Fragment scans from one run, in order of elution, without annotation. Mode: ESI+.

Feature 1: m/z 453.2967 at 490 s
ProductMz | relative abundance
----- | -----
197.156 | 390
240.139 | 89
273.167 | 187
285.219 | 325
287.884 | 342
297.214 | 187
298.225 | 406
315.233 | 309
325.248 | 342
339.812 | 171
341.244 | 260
385.231 | 317
390.190 | 41
409.334 | 252
414.273 | 342
451.200 | 252
451.306 | 252
451.369 | 219
453.302 | 1000

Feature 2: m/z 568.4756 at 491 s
ProductMz | relative abundance
----- | -----
182.084 | 190
226.951 | 419
236.902 | 229
270.280 | 200
294.947 | 167
327.208 | 305
338.935 | 219
362.924 | 286
369.662 | 171
430.908 | 395
434.929 | 171
436.179 | 181
439.799 | 171
458.952 | 181
473.447 | 152
485.317 | 190
485.368 | 295
486.172 | 176
497.365 | 171
501.426 | 148
512.400 | 200
525.279 | 286
527.073 | 162
532.865 | 176
549.990 | 257
551.444 | 957
552.453 | 195
552.470 | 152
552.482 | 186
553.435 | 167
554.546 | 157
556.938 | 209
566.434 | 186
566.495 | 181
566.666 | 181
568.483 | 1000

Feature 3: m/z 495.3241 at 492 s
ProductMz | relative abundance
----- | -----
158.964 | 446
166.876 | 379
176.110 | 446
208.825 | 379
208.914 | 427
221.162 | 369
226.953 | 883
231.159 | 417
233.118 | 398
247.128 | 417
254.887 | 350
268.137 | 408
315.228 | 320
341.250 | 350
345.236 | 301
362.923 | 1000
380.263 | 330
381.279 | 515
382.276 | 398
401.765 | 524
421.320 | 398
427.320 | 301
429.297 | 408
440.328 | 320
449.345 | 437
453.336 | 350
454.341 | 446
466.736 | 311
484.185 | 476
492.670 | 709
493.294 | 446
493.325 | 340
493.805 | 515

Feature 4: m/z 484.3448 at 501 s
ProductMz | relative abundance
----- | -----
156.903 | 145
173.152 | 197
175.161 | 183
185.191 | 207
210.113 | 155
214.160 | 331
231.191 | 207
232.195 | 135
278.014 | 117
289.232 | 138
291.212 | 124
347.281 | 252
372.157 | 117
373.241 | 152
387.274 | 148
396.232 | 114
405.320 | 107
407.780 | 110
429.290 | 124
464.443 | 110
481.246 | 176
481.367 | 1000
481.549 | 121
481.763 | 124
482.366 | 645
482.795 | 155

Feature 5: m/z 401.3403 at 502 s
ProductMz | relative abundance
----- | -----
88.996 | 93
95.084 | 92
102.056 | 60
105.070 | 65
135.050 | 88
144.059 | 76
149.128 | 60
159.114 | 70
161.094 | 77
185.126 | 60
207.092 | 60
237.159 | 56
245.027 | 83
257.181 | 72
271.223 | 88
273.944 | 42
287.191 | 65
306.299 | 95
317.292 | 60
357.732 | 51
359.179 | 83
364.088 | 63
383.324 | 77
384.319 | 72
397.663 | 90
399.240 | 55
399.332 | 69
401.340 | 1000

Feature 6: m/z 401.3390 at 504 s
ProductMz | relative abundance
----- | -----
107.083 | 432
111.118 | 180
131.085 | 441
135.078 | 378
163.109 | 487
191.176 | 306
265.969 | 315
287.198 | 288
330.061 | 306
358.313 | 216
399.202 | 261
399.289 | 378
399.353 | 315
401.343 | 1000

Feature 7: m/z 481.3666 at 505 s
ProductMz | relative abundance
----- | -----
135.115 | 75
163.065 | 24
198.954 | 27
276.973 | 44
308.180 | 65
315.933 | 24
316.010 | 27
316.294 | 23
329.251 | 55
330.321 | 73
360.910 | 31
367.320 | 45
398.264 | 17
407.234 | 47
411.289 | 43
413.261 | 33
434.274 | 36
435.365 | 59
441.286 | 48
463.355 | 49
473.707 | 24
479.219 | 61
479.251 | 45
479.354 | 155
479.447 | 48
479.743 | 19
481.366 | 1000

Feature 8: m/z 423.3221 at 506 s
ProductMz | relative abundance
----- | -----
97.894 | 46
113.131 | 34
139.072 | 73
153.050 | 90
173.123 | 93
217.039 | 46
221.057 | 120
256.183 | 78
273.338 | 154
288.925 | 90
307.786 | 88
341.185 | 95
343.202 | 68
350.270 | 76
361.212 | 78
363.178 | 93
380.847 | 71
383.793 | 107
384.378 | 39
385.276 | 68
396.383 | 98
405.329 | 63
419.968 | 63
420.086 | 59
420.298 | 85
420.429 | 66
421.212 | 81
421.246 | 61
421.315 | 59
423.323 | 1000

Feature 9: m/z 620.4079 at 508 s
ProductMz | relative abundance
----- | -----
107.052 | 80
223.133 | 67
230.926 | 80
247.911 | 63
287.175 | 70
295.166 | 67
313.211 | 104
329.251 | 76
352.874 | 72
417.976 | 74
466.470 | 63
482.379 | 78
483.390 | 82
506.761 | 63
519.366 | 76
551.237 | 78
565.411 | 102
574.983 | 76
589.911 | 94
599.088 | 94
609.430 | 98
609.927 | 119
617.380 | 153
617.436 | 74
617.545 | 76
617.683 | 65
618.429 | 164
618.564 | 59
618.905 | 104
620.412 | 1000

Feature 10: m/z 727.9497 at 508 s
ProductMz | relative abundance
----- | -----
250.928 | 138
251.162 | 126
252.877 | 154
258.187 | 138
263.129 | 123
277.109 | 186
368.282 | 119
377.293 | 119
387.263 | 162
458.385 | 150
481.331 | 115
523.889 | 146
575.904 | 162
576.391 | 146
593.416 | 138
605.418 | 206
657.470 | 174
662.435 | 237
664.911 | 186
665.496 | 194
682.080 | 154
685.433 | 198
697.489 | 170
702.940 | 206
706.740 | 237
708.773 | 119
716.962 | 174
723.971 | 162
724.975 | 257
725.494 | 123
725.921 | 213
727.958 | 1000

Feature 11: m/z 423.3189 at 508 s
ProductMz | relative abundance
----- | -----
105.128 | 55
127.015 | 152
133.098 | 170
147.119 | 159
175.156 | 121
207.144 | 104
214.244 | 69
226.954 | 93
228.267 | 48
285.178 | 145
289.249 | 83
343.180 | 114
354.270 | 86
355.261 | 83
355.297 | 159
417.199 | 45
420.710 | 73
421.217 | 111
421.331 | 211
421.360 | 66
423.324 | 1000

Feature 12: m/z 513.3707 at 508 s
ProductMz | relative abundance
----- | -----
116.121 | 278
117.094 | 639
118.070 | 301
134.096 | 346
211.092 | 369
211.133 | 414
214.155 | 429
226.951 | 271
232.205 | 346
243.925 | 301
251.182 | 316
257.238 | 286
261.234 | 346
289.239 | 308
289.947 | 369
297.215 | 737
298.224 | 286
307.887 | 316
327.221 | 286
330.248 | 323
332.909 | 271
339.232 | 632
347.285 | 353
354.210 | 331
364.757 | 1000
376.883 | 361
397.281 | 293
427.263 | 383
429.277 | 421
449.329 | 338
475.320 | 316
501.337 | 301
503.374 | 301
511.352 | 278

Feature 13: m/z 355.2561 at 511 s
ProductMz | relative abundance
----- | -----
111.064 | 136
124.087 | 101
134.934 | 133
151.123 | 95
165.169 | 84
213.127 | 104
216.921 | 81
217.065 | 139
259.019 | 116
274.135 | 92
287.194 | 133
288.914 | 52
295.286 | 113
312.274 | 104
313.288 | 214
314.293 | 121
327.404 | 95
331.302 | 133
332.315 | 124
337.350 | 136
340.872 | 81
350.176 | 81
353.244 | 81
353.312 | 78
355.259 | 1000

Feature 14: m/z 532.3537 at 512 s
ProductMz | relative abundance
----- | -----
199.128 | 58
233.094 | 52
237.030 | 53
246.100 | 53
248.243 | 56
275.187 | 63
282.268 | 45
283.151 | 45
414.301 | 51
430.899 | 39
449.683 | 65
465.220 | 43
465.374 | 72
471.331 | 63
481.798 | 42
489.803 | 48
502.875 | 56
507.707 | 69
515.441 | 51
521.391 | 74
521.868 | 62
529.340 | 59
529.415 | 51
529.516 | 45
530.382 | 43
530.726 | 48
532.354 | 1000

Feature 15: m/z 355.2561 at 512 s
ProductMz | relative abundance
----- | -----
95.082 | 154
101.100 | 215
143.083 | 129
312.288 | 57
313.232 | 122
313.285 | 151
326.210 | 158
331.302 | 176
332.204 | 39
337.353 | 100
349.328 | 165
353.233 | 122
355.257 | 1000

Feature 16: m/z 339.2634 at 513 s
ProductMz | relative abundance
----- | -----
262.178 | 397
268.278 | 517
271.181 | 896
293.172 | 1000
303.294 | 845
321.325 | 603
322.321 | 345
337.095 | 827

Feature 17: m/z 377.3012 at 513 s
ProductMz | relative abundance
----- | -----
209.932 | 102
238.909 | 122
294.701 | 33
309.310 | 59
374.295 | 104
375.154 | 97
375.238 | 92
375.278 | 104
377.301 | 1000

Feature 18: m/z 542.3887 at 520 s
ProductMz | relative abundance
----- | -----
131.010 | 179
173.153 | 538
175.129 | 193
208.139 | 302
214.154 | 1000
231.195 | 340
232.210 | 274
233.173 | 170
240.104 | 179
243.172 | 222
249.886 | 231
270.979 | 231
272.195 | 250
273.190 | 269
289.240 | 236
290.228 | 184
291.253 | 288
301.228 | 179
331.258 | 250
338.960 | 170
347.264 | 184
369.267 | 467
371.241 | 184
404.912 | 170
427.308 | 184
429.286 | 208
479.341 | 193
479.525 | 175
485.365 | 274
486.352 | 208
502.366 | 203

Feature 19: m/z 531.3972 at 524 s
ProductMz | relative abundance
----- | -----
115.113 | 402
117.092 | 412
166.124 | 629
173.152 | 536
195.096 | 237
202.767 | 124
226.948 | 1000
227.071 | 485
231.205 | 330
233.179 | 454
253.267 | 546
283.252 | 361
285.282 | 155
291.223 | 381
309.225 | 330
323.652 | 433
327.967 | 371
349.265 | 495
389.962 | 237
393.373 | 454
395.211 | 278
430.916 | 206
443.329 | 351
461.117 | 330
461.198 | 340
463.895 | 278
465.186 | 155
465.366 | 320
466.380 | 485
474.929 | 381
495.321 | 299
523.370 | 217
528.857 | 495
529.370 | 402
529.443 | 371
531.399 | 402

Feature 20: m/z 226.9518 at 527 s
ProductMz | relative abundance
----- | -----
158.963 | 1000

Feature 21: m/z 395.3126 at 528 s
ProductMz | relative abundance
----- | -----
121.038 | 214
149.053 | 200
215.148 | 400
226.945 | 243
291.355 | 286
301.193 | 100
329.229 | 250
338.909 | 179
364.358 | 250
376.218 | 236
393.203 | 193
393.287 | 279
393.317 | 100
395.314 | 1000

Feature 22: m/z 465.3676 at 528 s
ProductMz | relative abundance
----- | -----
133.103 | 32
174.900 | 33
210.890 | 12
226.945 | 88
230.192 | 27
244.301 | 51
279.197 | 32
295.247 | 40
373.141 | 7
381.316 | 19
401.303 | 37
407.270 | 49
423.335 | 39
427.942 | 44
448.413 | 30
459.775 | 26
463.144 | 38
463.350 | 50
463.389 | 43
465.373 | 1000

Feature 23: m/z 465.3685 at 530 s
ProductMz | relative abundance
----- | -----
157.097 | 74
158.959 | 66
195.120 | 60
207.029 | 48
226.951 | 58
329.244 | 64
330.238 | 38
353.353 | 42
384.011 | 74
424.331 | 56
425.328 | 72
427.350 | 56
435.307 | 40
443.085 | 60
447.403 | 96
458.100 | 42
461.181 | 28
463.303 | 68
463.344 | 68
463.753 | 62
465.370 | 1000

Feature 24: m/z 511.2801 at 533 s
ProductMz | relative abundance
----- | -----
142.938 | 1000
143.963 | 51
144.939 | 70
150.935 | 53
212.085 | 58
226.951 | 46
231.856 | 79
291.943 | 76
389.377 | 55
399.165 | 51
400.977 | 57
461.399 | 63
465.559 | 43
470.528 | 41
471.699 | 58
475.163 | 79
480.829 | 46
507.344 | 50
508.344 | 51
509.345 | 74
509.390 | 43
509.471 | 50
511.283 | 425

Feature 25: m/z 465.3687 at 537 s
ProductMz | relative abundance
----- | -----
148.126 | 8
158.966 | 64
183.079 | 60
216.927 | 77
252.210 | 68
316.877 | 34
317.707 | 76
326.864 | 48
329.211 | 63
330.241 | 21
351.242 | 60
360.414 | 47
415.331 | 68
447.402 | 39
458.688 | 48
461.001 | 45
463.217 | 53
463.247 | 40
463.357 | 184
465.369 | 1000

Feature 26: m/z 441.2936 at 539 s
ProductMz | relative abundance
----- | -----
192.775 | 63
201.110 | 216
203.936 | 253
226.951 | 411
274.198 | 332
371.251 | 184
372.161 | 121
399.245 | 147
413.940 | 137
435.884 | 179
437.385 | 189
438.360 | 142
438.498 | 668
439.340 | 189
439.515 | 163
439.669 | 74
441.292 | 1000

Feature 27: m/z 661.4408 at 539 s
ProductMz | relative abundance
----- | -----
105.072 | 338
145.143 | 382
164.916 | 235
226.951 | 294
252.880 | 287
253.882 | 243
257.768 | 316
259.167 | 250
339.147 | 323
351.350 | 198
362.942 | 412
371.347 | 250
383.130 | 294
385.295 | 272
387.211 | 206
457.823 | 338
522.809 | 338
539.445 | 228
542.515 | 206
570.895 | 257
592.873 | 265
593.818 | 206
630.405 | 213
638.386 | 235
641.936 | 206
658.404 | 471
658.450 | 213
658.961 | 302
659.073 | 287
659.477 | 551
661.450 | 1000

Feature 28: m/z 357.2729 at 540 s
ProductMz | relative abundance
----- | -----
126.906 | 201
153.008 | 292
215.084 | 42
259.029 | 222
314.275 | 42
332.306 | 167
355.054 | 257
355.129 | 278
355.230 | 257
355.282 | 257
357.275 | 1000

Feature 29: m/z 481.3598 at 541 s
ProductMz | relative abundance
----- | -----
174.004 | 281
228.227 | 368
277.188 | 289
285.269 | 289
295.333 | 412
315.225 | 386
320.234 | 123
329.269 | 272
339.261 | 1000
365.276 | 438
375.806 | 237
376.787 | 316
383.281 | 386
388.003 | 307
393.306 | 307
397.313 | 202
398.307 | 272
404.944 | 263
423.316 | 316
441.298 | 632
443.957 | 105
450.071 | 132
452.346 | 430
466.382 | 272
475.923 | 202
479.332 | 237

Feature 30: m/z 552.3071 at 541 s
ProductMz | relative abundance
----- | -----
132.940 | 80
142.937 | 560
144.932 | 61
177.158 | 56
190.978 | 80
199.094 | 74
298.354 | 62
316.885 | 67
321.144 | 83
381.780 | 56
411.854 | 61
420.029 | 64
423.082 | 59
424.319 | 64
442.295 | 77
443.270 | 59
481.367 | 57
500.397 | 79
511.279 | 1000
511.374 | 59
512.287 | 172
512.415 | 64
513.286 | 118
514.292 | 87
515.460 | 57
518.324 | 85
527.705 | 67
529.243 | 62
529.279 | 57
530.301 | 128
532.360 | 79
533.017 | 79
548.876 | 95
549.445 | 118
550.464 | 64
550.612 | 61

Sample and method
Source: Homo sapiens
Mass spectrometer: maXis
Preparation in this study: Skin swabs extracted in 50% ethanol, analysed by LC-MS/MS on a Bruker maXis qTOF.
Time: day 10
Material: facial skin swab
Data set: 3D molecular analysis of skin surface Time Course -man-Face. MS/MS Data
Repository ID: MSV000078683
